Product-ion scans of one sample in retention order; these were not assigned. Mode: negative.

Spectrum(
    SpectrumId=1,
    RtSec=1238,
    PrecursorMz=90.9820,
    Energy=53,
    Mz=[55.1638, 57.3963],
    abundance=[100, 87]
)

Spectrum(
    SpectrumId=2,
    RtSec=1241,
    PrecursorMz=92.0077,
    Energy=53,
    Mz=[55.2808, 66.3544, 78.9428, 86.4313],
    abundance=[78, 100, 75, 73]
)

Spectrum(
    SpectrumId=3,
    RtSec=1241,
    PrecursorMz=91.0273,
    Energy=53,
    Mz=[51.7374, 64.9667, 74.6301],
    abundance=[86, 100, 97]
)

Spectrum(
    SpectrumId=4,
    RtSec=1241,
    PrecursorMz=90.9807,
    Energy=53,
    Mz=[57.1881, 65.4181, 66.3720, 70.6156, 86.7053],
    abundance=[46, 57, 58, 54, 100]
)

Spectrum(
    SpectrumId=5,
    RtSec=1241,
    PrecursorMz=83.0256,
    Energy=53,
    Mz=[59.5872, 62.8089, 69.8350, 69.8389, 71.5463, 78.4320, 83.0257],
    abundance=[7, 7, 8, 9, 8, 8, 100]
)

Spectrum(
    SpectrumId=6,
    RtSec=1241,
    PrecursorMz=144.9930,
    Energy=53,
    Mz=[50.0738, 51.9961, 77.0619, 80.9963, 91.9932],
    abundance=[29, 28, 36, 100, 35]
)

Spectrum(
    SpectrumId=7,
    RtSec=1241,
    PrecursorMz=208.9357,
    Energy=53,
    Mz=[59.6727, 61.9884, 68.9959, 70.6254, 83.3775, 85.7770, 108.1693, 172.0687],
    abundance=[9, 100, 34, 10, 10, 10, 14, 11]
)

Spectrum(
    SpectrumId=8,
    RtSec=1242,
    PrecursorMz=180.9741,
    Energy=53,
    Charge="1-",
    Mz=[65.9028, 83.0255, 92.9209, 94.8832, 179.0457],
    abundance=[56, 100, 90, 75, 68]
)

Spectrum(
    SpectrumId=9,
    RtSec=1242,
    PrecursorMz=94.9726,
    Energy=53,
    Mz=[51.4260, 51.5445, 52.6619, 57.7834, 77.6747, 91.9914],
    abundance=[66, 73, 75, 79, 89, 100]
)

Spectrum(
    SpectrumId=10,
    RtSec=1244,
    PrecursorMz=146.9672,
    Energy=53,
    Mz=[61.9883],
    abundance=[100]
)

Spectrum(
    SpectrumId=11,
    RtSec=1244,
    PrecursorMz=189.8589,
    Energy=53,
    Mz=[61.9884, 67.9028, 80.9361, 91.9900, 121.0571, 143.8663, 161.8770, 189.8594],
    abundance=[100, 5, 5, 8, 5, 63, 40, 8]
)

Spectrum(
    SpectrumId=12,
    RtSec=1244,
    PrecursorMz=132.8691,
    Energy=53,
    Mz=[58.9368, 59.0718, 68.0541, 68.9958, 132.8693],
    abundance=[5, 4, 4, 38, 100]
)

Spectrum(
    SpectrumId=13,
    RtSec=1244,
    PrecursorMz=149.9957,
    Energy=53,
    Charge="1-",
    Mz=[66.0883, 78.0550, 113.1027, 123.8990, 149.9964],
    abundance=[55, 52, 57, 59, 100]
)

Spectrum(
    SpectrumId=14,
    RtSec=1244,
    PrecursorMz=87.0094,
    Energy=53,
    Mz=[53.2212, 57.1929, 67.7177, 76.8036, 77.5437, 87.0095],
    abundance=[42, 45, 52, 45, 45, 100]
)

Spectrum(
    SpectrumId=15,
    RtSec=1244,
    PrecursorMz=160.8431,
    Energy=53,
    Mz=[58.0905, 87.9340, 91.9894, 160.8434],
    abundance=[20, 19, 26, 100]
)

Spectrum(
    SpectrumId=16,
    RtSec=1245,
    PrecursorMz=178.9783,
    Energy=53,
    Mz=[84.9913, 91.9878, 91.9929, 130.8652, 154.8242, 157.8389],
    abundance=[100, 10, 18, 9, 8, 8]
)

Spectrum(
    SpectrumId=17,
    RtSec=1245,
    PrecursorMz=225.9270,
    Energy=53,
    Mz=[56.8947, 61.9883, 71.5710, 91.9934, 118.2497],
    abundance=[5, 100, 5, 7, 6]
)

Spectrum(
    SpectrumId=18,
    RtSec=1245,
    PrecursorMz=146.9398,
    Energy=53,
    Mz=[61.9883],
    abundance=[100]
)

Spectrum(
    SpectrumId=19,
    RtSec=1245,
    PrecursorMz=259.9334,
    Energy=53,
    Mz=[56.0647, 61.9884, 65.0344, 88.9081, 91.9892, 91.9942, 129.0528],
    abundance=[12, 100, 11, 11, 17, 14, 11]
)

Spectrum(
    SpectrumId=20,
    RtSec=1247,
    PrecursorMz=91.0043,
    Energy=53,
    Mz=[50.5491, 56.3658, 59.2592, 67.3994, 78.9667, 84.5719],
    abundance=[64, 79, 74, 78, 87, 100]
)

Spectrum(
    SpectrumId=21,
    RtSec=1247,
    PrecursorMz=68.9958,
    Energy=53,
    Mz=[51.7751, 52.6477],
    abundance=[100, 100]
)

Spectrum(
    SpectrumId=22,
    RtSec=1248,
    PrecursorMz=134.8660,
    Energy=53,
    Mz=[63.9669, 80.0598, 89.0251, 117.8502, 134.8668],
    abundance=[4, 4, 8, 5, 100]
)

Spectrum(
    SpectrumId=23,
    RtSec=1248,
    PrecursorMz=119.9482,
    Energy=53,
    Mz=[57.2842, 60.2991, 61.9884, 70.3898, 71.6635, 74.7979, 87.1598, 93.9564, 109.9367],
    abundance=[5, 5, 100, 6, 6, 5, 7, 6, 6]
)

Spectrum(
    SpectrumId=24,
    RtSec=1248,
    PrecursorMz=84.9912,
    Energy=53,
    Mz=[62.0846, 68.1176, 82.7588, 84.9913],
    abundance=[27, 21, 23, 100]
)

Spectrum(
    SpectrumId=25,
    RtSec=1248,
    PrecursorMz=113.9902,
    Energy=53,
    Mz=[68.9958, 69.9994, 77.0550, 80.9568, 91.9221, 91.9897],
    abundance=[100, 62, 29, 30, 29, 73]
)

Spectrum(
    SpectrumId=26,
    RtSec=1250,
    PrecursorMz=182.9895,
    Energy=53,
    Mz=[68.9958, 112.9871],
    abundance=[100, 24]
)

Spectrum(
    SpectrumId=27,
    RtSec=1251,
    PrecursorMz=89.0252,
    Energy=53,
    Mz=[83.1603, 87.0094, 89.0252],
    abundance=[3, 4, 100]
)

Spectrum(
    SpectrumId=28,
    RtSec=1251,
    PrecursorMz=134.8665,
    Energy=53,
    Mz=[66.0934, 91.9906, 111.8630, 117.0202, 126.8962, 134.8668],
    abundance=[4, 8, 5, 5, 5, 100]
)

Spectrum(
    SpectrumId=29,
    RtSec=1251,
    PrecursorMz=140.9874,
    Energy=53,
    Mz=[56.9770, 62.3861, 63.5152, 79.9207, 106.5714],
    abundance=[76, 96, 74, 100, 90]
)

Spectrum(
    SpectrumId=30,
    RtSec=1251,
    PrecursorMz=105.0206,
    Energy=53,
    Mz=[59.0137, 80.0409, 91.9890, 91.9937],
    abundance=[100, 12, 19, 13]
)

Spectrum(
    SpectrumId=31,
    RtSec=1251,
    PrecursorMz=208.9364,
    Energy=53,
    Mz=[61.9883, 68.9958, 91.9913, 106.0014],
    abundance=[100, 23, 10, 10]
)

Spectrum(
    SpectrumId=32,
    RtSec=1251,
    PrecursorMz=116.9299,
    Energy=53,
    Mz=[59.0141, 74.9644, 91.9903, 99.9271, 116.9305],
    abundance=[23, 23, 36, 100, 47]
)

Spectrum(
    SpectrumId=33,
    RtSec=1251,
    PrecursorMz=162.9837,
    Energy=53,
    Mz=[51.5223, 60.0798, 61.9883, 66.6376, 86.2687, 109.3625, 115.3276, 144.3095],
    abundance=[22, 23, 100, 26, 29, 29, 29, 32]
)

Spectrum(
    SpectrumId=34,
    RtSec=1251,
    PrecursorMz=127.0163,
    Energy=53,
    Mz=[56.0075, 82.9465, 91.9913],
    abundance=[5, 100, 8]
)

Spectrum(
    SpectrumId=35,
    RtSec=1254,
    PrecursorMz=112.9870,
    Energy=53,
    Mz=[68.9959],
    abundance=[100]
)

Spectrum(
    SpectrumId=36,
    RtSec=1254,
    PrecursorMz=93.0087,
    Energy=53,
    Mz=[69.6263, 75.8741, 79.1849, 82.7567],
    abundance=[100, 92, 99, 79]
)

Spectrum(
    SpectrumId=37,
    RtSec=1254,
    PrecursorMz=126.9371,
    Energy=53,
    Mz=[82.9466, 89.8986, 91.9921],
    abundance=[100, 6, 13]
)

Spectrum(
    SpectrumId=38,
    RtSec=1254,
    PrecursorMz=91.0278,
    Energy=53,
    Mz=[80.3553, 83.1257, 88.3428],
    abundance=[100, 81, 88]
)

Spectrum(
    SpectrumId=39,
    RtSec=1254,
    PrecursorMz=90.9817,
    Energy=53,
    Mz=[58.2016, 59.5666, 59.6213, 67.1227, 73.6262, 73.9735, 77.0186],
    abundance=[85, 100, 75, 79, 78, 91, 84]
)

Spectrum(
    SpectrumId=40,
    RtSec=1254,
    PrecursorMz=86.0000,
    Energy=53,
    Mz=[68.6667, 73.2702, 82.6339, 86.0002],
    abundance=[24, 24, 23, 100]
)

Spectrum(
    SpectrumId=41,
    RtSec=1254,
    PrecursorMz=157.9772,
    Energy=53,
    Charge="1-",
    Mz=[61.9884, 91.9911, 147.1627, 155.1672],
    abundance=[100, 21, 7, 8]
)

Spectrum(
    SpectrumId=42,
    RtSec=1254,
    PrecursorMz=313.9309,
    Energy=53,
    Mz=[61.9883, 67.3085, 91.9915, 106.8810, 112.5384, 152.4951],
    abundance=[100, 12, 27, 11, 12, 12]
)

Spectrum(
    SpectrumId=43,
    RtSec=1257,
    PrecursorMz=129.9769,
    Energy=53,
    Mz=[61.9884],
    abundance=[100]
)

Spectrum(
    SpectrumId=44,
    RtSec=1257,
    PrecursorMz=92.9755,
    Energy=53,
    Mz=[65.0144, 67.0086, 72.5947, 87.7069],
    abundance=[91, 83, 99, 100]
)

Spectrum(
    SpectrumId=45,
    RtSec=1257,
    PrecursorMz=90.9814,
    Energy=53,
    Mz=[50.3523, 54.2999, 56.7909, 65.4067, 85.2373],
    abundance=[70, 66, 100, 79, 77]
)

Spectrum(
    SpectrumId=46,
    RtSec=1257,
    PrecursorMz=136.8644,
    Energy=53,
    Mz=[82.2046, 93.0356, 110.3909, 116.1498, 136.8645],
    abundance=[14, 32, 19, 15, 100]
)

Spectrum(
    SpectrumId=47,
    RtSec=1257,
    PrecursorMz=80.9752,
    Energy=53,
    Mz=[54.2090, 54.7324, 62.2313, 71.7792],
    abundance=[75, 100, 84, 85]
)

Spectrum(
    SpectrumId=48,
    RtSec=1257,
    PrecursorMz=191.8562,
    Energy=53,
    Mz=[61.9883, 145.8634, 163.8744],
    abundance=[100, 9, 5]
)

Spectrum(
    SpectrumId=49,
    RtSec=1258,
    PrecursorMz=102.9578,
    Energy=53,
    Mz=[59.0223, 61.9881, 91.9900, 95.0971],
    abundance=[30, 42, 100, 38]
)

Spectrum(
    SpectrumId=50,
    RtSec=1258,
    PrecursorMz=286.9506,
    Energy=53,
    Mz=[59.0251, 68.9958, 91.9888, 91.9936, 112.9870, 135.9365, 149.1291, 151.9308, 172.9679],
    abundance=[11, 100, 23, 21, 16, 14, 14, 14, 14]
)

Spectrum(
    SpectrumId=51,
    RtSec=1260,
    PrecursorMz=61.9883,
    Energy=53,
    Mz=[61.9883],
    abundance=[100]
)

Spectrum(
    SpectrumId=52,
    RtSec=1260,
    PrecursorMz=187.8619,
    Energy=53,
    Mz=[61.9883, 91.9930, 141.8696, 159.8797, 187.8619],
    abundance=[100, 5, 54, 36, 4]
)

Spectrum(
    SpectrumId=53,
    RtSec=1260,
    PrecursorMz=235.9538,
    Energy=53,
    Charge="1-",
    Mz=[61.9883],
    abundance=[100]
)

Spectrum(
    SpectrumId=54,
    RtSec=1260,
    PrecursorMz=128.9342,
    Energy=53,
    Mz=[56.0521, 84.9436, 89.0116, 91.9924],
    abundance=[8, 100, 8, 21]
)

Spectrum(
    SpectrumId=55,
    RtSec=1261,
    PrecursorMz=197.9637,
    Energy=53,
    Mz=[61.9883, 68.9959, 177.7946],
    abundance=[100, 29, 5]
)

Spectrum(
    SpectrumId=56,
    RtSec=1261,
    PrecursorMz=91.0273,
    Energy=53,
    Mz=[51.1952, 60.5969, 75.1335],
    abundance=[90, 93, 100]
)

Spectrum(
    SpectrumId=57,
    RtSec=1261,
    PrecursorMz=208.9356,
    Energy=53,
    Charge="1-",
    Mz=[53.0779, 61.9884, 68.9961, 102.9836, 131.9839, 194.1162],
    abundance=[9, 100, 33, 9, 12, 10]
)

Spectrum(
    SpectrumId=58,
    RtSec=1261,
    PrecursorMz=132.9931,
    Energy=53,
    Mz=[66.4162, 68.9958, 72.9992, 79.8096],
    abundance=[11, 100, 12, 14]
)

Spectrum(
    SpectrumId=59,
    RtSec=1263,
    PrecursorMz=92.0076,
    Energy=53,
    Mz=[51.7426, 55.5530, 83.7323],
    abundance=[84, 100, 96]
)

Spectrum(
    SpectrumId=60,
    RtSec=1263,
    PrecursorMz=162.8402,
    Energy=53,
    Mz=[61.9884, 70.9829, 91.9922, 118.9936, 136.0040, 162.8404],
    abundance=[75, 13, 22, 17, 15, 100]
)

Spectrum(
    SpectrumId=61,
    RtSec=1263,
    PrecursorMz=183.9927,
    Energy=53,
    Mz=[50.0788, 68.9959, 69.9993, 113.9904],
    abundance=[7, 100, 55, 18]
)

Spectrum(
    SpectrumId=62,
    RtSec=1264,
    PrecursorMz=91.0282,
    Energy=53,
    Mz=[52.2218, 59.5182, 68.4299, 69.2969, 79.7893],
    abundance=[85, 80, 96, 100, 86]
)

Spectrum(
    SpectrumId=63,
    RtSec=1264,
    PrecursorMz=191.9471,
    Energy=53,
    Mz=[61.9883, 145.8638, 163.8748],
    abundance=[100, 10, 5]
)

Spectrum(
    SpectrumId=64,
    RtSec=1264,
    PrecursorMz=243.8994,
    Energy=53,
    Mz=[50.7992, 60.4171, 61.9884, 62.5488, 73.2689, 91.9915, 112.4585, 210.1146],
    abundance=[7, 10, 100, 9, 11, 12, 10, 11]
)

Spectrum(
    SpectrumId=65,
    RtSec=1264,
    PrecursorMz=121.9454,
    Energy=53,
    Mz=[61.9884, 66.0350, 91.9909, 94.0310],
    abundance=[100, 19, 21, 50]
)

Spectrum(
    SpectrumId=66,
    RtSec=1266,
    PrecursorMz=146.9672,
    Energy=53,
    Mz=[61.9883],
    abundance=[100]
)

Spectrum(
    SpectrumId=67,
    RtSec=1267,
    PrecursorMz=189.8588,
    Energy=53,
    Mz=[61.9883, 91.9927, 143.8664, 161.8770, 189.8599],
    abundance=[100, 5, 52, 41, 11]
)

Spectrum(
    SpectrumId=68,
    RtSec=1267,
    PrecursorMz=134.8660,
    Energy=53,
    Mz=[53.1057, 58.5271, 59.2986, 102.0114, 134.8667],
    abundance=[4, 5, 5, 6, 100]
)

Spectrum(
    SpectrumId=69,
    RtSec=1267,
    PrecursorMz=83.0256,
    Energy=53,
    Mz=[54.4327, 83.0255],
    abundance=[8, 100]
)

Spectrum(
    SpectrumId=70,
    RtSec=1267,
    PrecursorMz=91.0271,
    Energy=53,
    Mz=[74.8281, 79.0290],
    abundance=[80, 100]
)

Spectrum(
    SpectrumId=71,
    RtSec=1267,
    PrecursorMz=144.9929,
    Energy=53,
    Mz=[78.9118, 80.9964, 91.9904, 114.9961, 120.8993],
    abundance=[37, 100, 70, 38, 35]
)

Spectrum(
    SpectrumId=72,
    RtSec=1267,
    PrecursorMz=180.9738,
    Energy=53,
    Mz=[54.5461, 62.2621, 67.4189, 83.0257, 92.3979, 92.9210, 100.4487, 111.3466, 112.7851, 145.4150],
    abundance=[49, 58, 58, 78, 63, 100, 59, 60, 55, 50]
)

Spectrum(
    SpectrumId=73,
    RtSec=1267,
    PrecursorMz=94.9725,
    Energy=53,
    Mz=[58.2345, 62.2578, 63.9325, 72.8319, 79.4182, 81.2604, 85.7614, 86.8561],
    abundance=[95, 87, 82, 100, 94, 86, 85, 84]
)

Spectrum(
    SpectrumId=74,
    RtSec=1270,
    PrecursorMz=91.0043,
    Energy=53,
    Mz=[50.8040, 56.4752, 60.3248, 66.2091, 85.5036],
    abundance=[90, 88, 100, 93, 96]
)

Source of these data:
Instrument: Thermo Q Exactive Orbitrap
Run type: blank
Data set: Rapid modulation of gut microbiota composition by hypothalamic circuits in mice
